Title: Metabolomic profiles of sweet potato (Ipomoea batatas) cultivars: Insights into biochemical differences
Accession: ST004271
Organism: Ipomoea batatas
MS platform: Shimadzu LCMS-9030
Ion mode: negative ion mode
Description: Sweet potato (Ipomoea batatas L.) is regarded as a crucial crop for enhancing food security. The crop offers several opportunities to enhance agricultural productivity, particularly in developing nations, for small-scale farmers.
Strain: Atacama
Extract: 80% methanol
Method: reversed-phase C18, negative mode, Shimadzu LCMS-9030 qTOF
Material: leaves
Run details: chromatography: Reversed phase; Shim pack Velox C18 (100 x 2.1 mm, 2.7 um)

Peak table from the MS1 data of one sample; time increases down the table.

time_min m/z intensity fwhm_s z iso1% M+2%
2.03 391.064 1.9e3 8 - - -
2.03 377.073 1.4e3 2 - - -
2.05 377.069 1.3e3 2 - - -
2.07 366.015 1.5e3 2 - - -
2.08 405.059 1.2e3 29 - - -
2.09 365.001 2.6e3 1 - - -
2.10 377.070 1.7e3 6 - - -
2.11 366.021 1.1e3 5 - - -
2.11 146.938 1.1e3 24 - - -
2.12 207.051 4.3e3 55 - - -
2.15 365.017 3.8e3 4 - - -
2.15 342.091 2.5e3 27 - - -
2.18 379.064 1.5e3 27 - - -
2.21 365.001 3.6e3 4 - - -
2.23 427.041 1.3e3 18 - - -
2.27 437.070 3.2e3 50 - - -
2.29 365.017 2.0e3 3 - - -
2.30 365.002 3.9e3 11 - - -
2.32 174.956 1.5e3 31 - - -
2.32 112.985 1.2e3 37 - - -
2.35 377.067 1.2e3 9 - - -
2.37 377.066 1.1e3 7 - - -
2.38 120.996 3.9e3 31 - - -
2.38 365.018 1.2e3 2 - - -
2.39 286.047 1.6e3 19 - - -
2.40 307.026 2.9e3 24 - - -
2.40 162.839 2.0e3 30 - - -
2.41 160.842 2.2e3 24 - - -
2.43 384.968 1.1e3 28 - - -
2.45 403.161 2.4e3 50 - - -
2.50 339.072 2.0e3 30 - - -
2.54 299.077 1.6e3 19 - - -
2.61 438.071 1.1e3 18 - - -
2.67 377.071 1.3e3 21 - - -
2.69 191.018 1.5e3 5 - - -
2.70 444.982 1.1e3 30 - - -
2.71 175.061 2.9e3 18 - - -
2.72 480.957 1.5e3 18 - - -
2.72 153.019 1.3e3 17 - - -
2.74 478.959 2.1e3 19 - - -
2.79 477.953 2.9e3 26 - - -
2.79 479.951 2.1e3 23 - - -
2.81 661.121 2.5e3 21 - - -
2.81 391.060 1.5e3 1 - - -
2.82 495.991 1.2e3 2 - - -
2.83 442.984 1.7e3 30 - - -
2.83 640.142 1.8e3 16 - - -
2.83 353.524 1.5e3 1 - - -
2.84 529.156 4.7e3 15 - - -
2.84 507.115 1.7e3 16 - - -
2.85 437.041 2.5e3 31 - - -
2.87 443.058 3.1e3 23 - - -
2.87 353.410 1.1e3 1 - - -
2.88 639.139 4.5e3 20 - - -
2.88 493.005 2.0e3 26 - - -
2.88 530.160 1.2e3 12 - - -
2.89 376.073 3.2e3 36 - - -
2.89 343.102 1.6e3 20 - - -
2.89 191.016 3.2e3 7 - - -
2.89 728.176 1.1e3 8 - - -
2.92 353.600 1.2e3 1 - - -
2.92 436.010 1.8e3 23 - - -
2.92 416.084 1.1e3 7 - - -
2.93 353.007 1.8e3 4 - - -
2.93 353.045 1.3e3 5 - - -
2.93 258.992 1.2e3 17 - - -
2.94 724.181 3.2e3 20 - - -
2.94 413.044 1.8e3 32 - - -
2.94 407.007 2.3e3 27 - - -
2.95 411.046 4.8e3 35 1 23 -
2.95 746.157 1.9e3 8 - - -
2.96 422.078 2.9e3 31 - - -
2.96 494.012 1.5e3 19 - - -
2.97 707.754 1.4e3 1 - - -
2.97 725.184 1.2e3 16 - - -
2.97 116.928 1.7e3 47 - - -
2.98 495.987 1.4e3 5 - - -
2.99 498.010 1.9e3 25 - - -
2.99 451.018 1.2e3 11 - - -
2.99 353.018 3.7e3 2 - - -
3.00 353.656 1.4e3 5 - - -
3.01 353.002 2.6e3 3 - - -
3.01 709.049 1.1e3 2 - - -
3.01 353.034 2.4e3 2 - - -
3.01 391.045 1.7e3 19 - - -
3.01 353.415 1.2e3 4 - - -
3.02 391.012 1.7e3 21 - - -
3.03 353.830 1.4e3 2 - - -
3.03 708.036 1.3e3 3 - - -
3.03 556.592 1.9e3 17 - - -
3.03 452.005 3.1e3 28 - - -
3.04 455.014 2.3e3 18 - - -
3.04 709.047 1.2e3 2 - - -
3.05 353.509 2.0e3 4 - - -
3.05 708.936 1.8e3 3 - - -
3.05 707.789 1.7e3 1 - - -
3.05 473.036 3.0e3 26 - - -
3.05 178.998 1.3e3 3 - - -
3.06 707.856 2.1e3 1 - - -
3.06 353.720 1.6e3 8 - - -
